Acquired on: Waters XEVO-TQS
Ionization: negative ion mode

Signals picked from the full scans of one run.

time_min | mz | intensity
5.77 | 217.795 | 3.4e6
5.77 | 375.213 | 3.1e6
5.77 | 221.060 | 2.6e6
5.77 | 221.124 | 2.3e6
5.77 | 220.996 | 2.2e6
5.77 | 375.341 | 2.1e6
5.77 | 374.381 | 2.0e6
5.77 | 333.027 | 1.9e6
5.77 | 332.579 | 1.7e6
5.77 | 282.902 | 1.7e6
5.77 | 218.883 | 1.5e6
5.77 | 219.139 | 1.5e6
5.77 | 375.533 | 1.1e6
5.77 | 141.225 | 1.1e6
5.77 | 132.774 | 1.1e6
5.77 | 203.070 | 1.0e6
5.77 | 140.585 | 1.0e6
5.77 | 219.267 | 9.0e5
5.77 | 375.917 | 8.9e5
5.77 | 254.734 | 8.2e5
5.77 | 376.174 | 7.6e5
5.82 | 174.645 | 3.8e6
5.82 | 374.957 | 3.8e6
5.82 | 175.349 | 3.4e6
5.82 | 218.115 | 3.4e6
5.82 | 375.277 | 3.1e6
5.82 | 217.603 | 2.8e6
5.82 | 217.731 | 2.6e6
5.82 | 332.835 | 1.7e6
5.82 | 219.203 | 1.7e6
5.82 | 218.691 | 1.7e6
5.82 | 375.405 | 1.3e6
5.82 | 332.515 | 1.1e6
5.82 | 376.045 | 1.0e6
5.82 | 333.283 | 9.1e5
5.82 | 249.100 | 7.5e5
5.82 | 248.588 | 6.3e5
5.82 | 248.972 | 6.1e5
5.86 | 218.179 | 4.4e6
5.86 | 174.517 | 4.3e6
